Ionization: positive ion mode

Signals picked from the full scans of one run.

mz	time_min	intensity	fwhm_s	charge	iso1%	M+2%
144.983	13.07	1.2e1	4	-	-	-
215.894	13.07	6.1e0	5	-	-	-
117.966	13.08	1.4e1	6	-	-	-
111.584	13.08	3.0e0	5	-	-	-
140.995	13.09	3.4e1	6	-	-	-
101.011	13.09	1.1e1	3	-	-	-
183.958	13.09	5.2e0	4	-	-	-
231.946	13.09	4.1e0	4	-	-	-
165.990	13.10	1.8e1	5	-	-	-
195.994	13.10	7.1e0	6	-	-	-
163.989	13.10	6.1e0	3	-	-	-
242.889	13.11	9.1e0	4	-	-	-
243.890	13.12	2.4e1	4	-	-	-
130.969	13.12	1.3e1	4	-	-	-
149.019	13.12	7.1e0	6	-	-	-
314.911	13.12	4.1e0	7	-	-	-
144.978	13.12	1.0e1	4	-	-	-
101.507	13.12	9.1e0	2	-	-	-
174.954	13.12	5.1e0	7	-	-	-
391.803	13.12	5.1e0	5	-	-	-
145.959	13.13	1.7e1	6	-	-	-
156.992	13.13	1.2e1	14	-	-	-
179.995	13.13	5.1e0	4	-	-	-
178.993	13.15	1.1e1	6	-	-	-
273.172	13.16	6.1e0	3	-	-	-
410.810	13.16	2.0e0	7	-	-	-
256.911	13.17	1.1e1	4	-	-	-
112.960	13.17	5.9e0	4	-	-	-
224.989	13.17	5.1e0	3	-	-	-
110.959	13.17	5.1e0	4	-	-	-
223.991	13.18	2.2e1	5	-	-	-
145.954	13.18	2.2e1	3	-	-	-
570.452	13.18	8.1e0	3	-	-	-
113.018	13.19	2.9e1	6	-	-	-
101.971	13.19	5.1e0	3	-	-	-
265.196	13.19	4.1e0	6	-	-	-
140.992	13.20	3.3e1	4	-	-	-
313.900	13.20	1.5e1	5	-	-	-
114.013	13.21	7.7e0	3	-	-	-
183.979	13.21	4.1e0	4	-	-	-
111.644	13.21	3.0e0	4	-	-	-
112.641	13.22	3.0e0	3	-	-	-
109.522	13.23	5.1e0	5	-	-	-
110.951	13.23	3.0e0	5	-	-	-
140.471	13.23	2.0e0	4	-	-	-
125.966	13.23	1.5e1	7	-	-	-
482.402	13.23	5.1e0	4	-	-	-
102.090	13.24	6.1e0	6	-	-	-
435.236	13.24	3.0e0	3	-	-	-
130.002	13.24	3.0e0	3	-	-	-
634.602	13.25	2.0e0	5	-	-	-
337.268	13.26	1.1e1	3	-	-	-
137.966	13.26	1.0e1	6	-	-	-
111.468	13.26	3.0e0	3	-	-	-
101.072	13.27	1.8e1	15	-	-	-
239.888	13.27	5.1e0	2	-	-	-
658.490	13.27	2.0e0	5	-	-	-
102.510	13.28	5.8e0	8	-	-	-
142.990	13.28	2.1e1	7	-	-	-
101.006	13.28	8.1e0	4	-	-	-
146.993	13.28	7.1e0	3	-	-	-
241.885	13.29	3.1e1	5	-	-	-
117.962	13.29	1.0e1	3	-	-	-
111.730	13.29	3.0e0	6	-	-	-
165.992	13.30	2.0e1	6	-	-	-
145.955	13.30	2.0e1	4	-	-	-
140.959	13.30	1.4e1	3	-	-	-
509.288	13.30	1.0e1	2	-	-	-
111.330	13.30	2.0e0	4	-	-	-
259.906	13.30	2.0e0	5	-	-	-
447.260	13.31	2.0e1	6	-	-	-
138.980	13.31	1.7e1	4	-	-	-
112.964	13.31	6.1e0	9	-	-	-
101.508	13.32	1.0e1	7	-	-	-
223.994	13.33	2.4e1	6	-	-	-
466.273	13.34	9.1e0	3	-	-	-
540.199	13.34	7.1e0	4	-	-	-
256.923	13.35	1.2e1	4	-	-	-
158.010	13.35	7.1e0	4	-	-	-
337.281	13.36	1.7e1	5	-	-	-
142.994	13.36	1.4e1	3	-	-	-
187.961	13.36	5.1e0	3	-	-	-
115.970	13.37	2.5e1	3	-	-	-
128.955	13.37	1.1e1	3	-	-	-
274.865	13.37	6.1e0	5	-	-	-
247.897	13.37	3.0e0	5	-	-	-
113.523	13.37	3.0e0	4	-	-	-
107.071	13.37	2.0e0	5	-	-	-
113.964	13.38	2.9e1	20	-	-	-
156.989	13.38	1.4e1	9	-	-	-
149.024	13.38	7.1e0	4	-	-	-
448.246	13.38	4.1e0	3	-	-	-
537.178	13.39	1.1e1	5	-	-	-
270.100	13.39	1.0e1	8	-	-	-
113.017	13.39	2.9e1	26	-	-	-
447.252	13.39	2.4e1	7	-	-	-
505.266	13.39	2.0e1	8	-	-	-
100.958	13.39	6.1e0	5	-	-	-
108.969	13.39	5.1e0	5	-	-	-
258.888	13.40	8.1e0	5	-	-	-
126.976	13.40	6.1e0	7	-	-	-
614.514	13.40	4.1e0	5	-	-	-
158.005	13.42	7.1e0	5	-	-	-
452.401	13.42	5.1e0	3	-	-	-
182.962	13.43	3.0e1	4	-	-	-
165.992	13.43	1.9e1	6	-	-	-
128.951	13.43	1.4e1	5	-	-	-
144.986	13.43	1.2e1	4	-	-	-
243.885	13.44	3.5e1	7	-	-	-
113.967	13.44	2.1e1	5	-	-	-
182.196	13.44	5.1e0	3	-	-	-
149.956	13.44	3.0e0	4	-	-	-
443.347	13.45	9.1e0	4	-	-	-
111.121	13.45	7.1e0	4	-	-	-
158.966	13.45	3.1e1	8	-	-	-
115.965	13.45	2.6e1	5	-	-	-
109.029	13.45	4.5e0	4	-	-	-
427.805	13.45	2.0e0	4	-	-	-
486.406	13.45	2.0e0	3	-	-	-
239.895	13.46	4.1e0	3	-	-	-
130.010	13.46	2.0e0	4	-	-	-
242.888	13.47	7.1e0	4	-	-	-
102.127	13.48	9.1e0	14	-	-	-
110.519	13.49	7.1e0	4	-	-	-
125.971	13.49	6.8e0	6	-	-	-
491.302	13.50	5.1e0	5	-	-	-
452.394	13.50	3.0e0	4	-	-	-
124.098	13.50	2.0e0	4	-	-	-
114.016	13.50	1.3e1	3	-	-	-
337.278	13.51	1.2e1	6	-	-	-
140.951	13.51	1.2e1	5	-	-	-
539.192	13.52	1.5e1	4	-	-	-
244.880	13.52	5.1e0	4	-	-	-
105.960	13.52	2.0e0	5	-	-	-
119.960	13.52	2.0e0	6	-	-	-
482.443	13.53	8.1e0	4	-	-	-
110.514	13.53	4.1e0	3	-	-	-
145.961	13.54	2.6e1	4	-	-	-
241.888	13.54	2.3e1	5	-	-	-
163.992	13.54	6.1e0	2	-	-	-
169.977	13.54	4.1e0	4	-	-	-
115.968	13.56	2.6e1	8	-	-	-
138.980	13.56	1.4e1	4	-	-	-
110.958	13.56	3.0e0	7	-	-	-
183.958	13.56	7.1e0	5	-	-	-
576.564	13.56	4.1e0	5	-	-	-
102.126	13.57	8.1e0	5	-	-	-
128.952	13.58	1.0e1	5	-	-	-
169.986	13.58	4.4e0	4	-	-	-
124.959	13.59	6.1e0	7	-	-	-
102.030	13.59	6.1e0	3	-	-	-
146.956	13.59	3.0e0	2	-	-	-
285.924	13.60	7.1e0	4	-	-	-
637.697	13.60	2.0e0	4	-	-	-
513.397	13.61	4.1e0	3	-	-	-
111.324	13.61	3.0e0	3	-	-	-
153.951	13.61	5.7e0	3	-	-	-
422.391	13.61	3.0e0	6	-	-	-
158.966	13.62	2.9e1	5	-	-	-
153.130	13.62	3.0e0	5	-	-	-
141.985	13.63	3.6e1	8	-	-	-
293.894	13.64	9.1e0	4	-	-	-
526.434	13.65	5.1e0	4	-	-	-
465.265	13.66	3.3e1	6	-	-	-
115.968	13.66	1.8e1	5	-	-	-
101.509	13.66	1.6e1	5	-	-	-
101.010	13.66	1.3e1	8	-	-	-
102.123	13.66	6.1e0	6	-	-	-
241.892	13.67	2.7e1	3	-	-	-
246.875	13.67	6.1e0	2	-	-	-
110.519	13.67	4.1e0	10	-	-	-
245.879	13.68	1.5e1	5	-	-	-
304.980	13.68	8.1e0	5	-	-	-
506.255	13.68	4.1e0	3	-	-	-
102.092	13.68	3.0e0	4	-	-	-
113.143	13.68	3.0e0	6	-	-	-
818.600	13.68	2.0e0	4	-	-	-
187.991	13.68	2.0e0	4	-	-	-
103.960	13.69	9.1e0	4	-	-	-
146.981	13.69	8.1e0	3	-	-	-
141.956	13.70	2.2e1	7	-	-	-
112.436	13.70	2.0e0	6	-	-	-
142.992	13.71	2.0e1	10	-	-	-
140.955	13.71	7.5e0	4	-	-	-
566.565	13.71	3.0e0	6	-	-	-
109.519	13.72	5.1e0	6	-	-	-
128.951	13.72	9.1e0	5	-	-	-
182.204	13.72	5.1e0	4	-	-	-
473.367	13.73	7.1e0	3	-	-	-
213.904	13.73	5.1e0	3	-	-	-
125.084	13.73	2.0e0	5	-	-	-
108.962	13.74	5.1e0	5	-	-	-
751.514	13.76	9.1e0	5	-	-	-
165.989	13.77	2.4e1	17	-	-	-
302.980	13.77	1.2e1	6	-	-	-
483.269	13.77	9.1e0	6	-	-	-
512.415	13.77	4.1e0	4	-	-	-
117.961	13.78	1.1e1	9	-	-	-
287.901	13.78	5.1e0	5	-	-	-
444.350	13.78	4.1e0	2	-	-	-
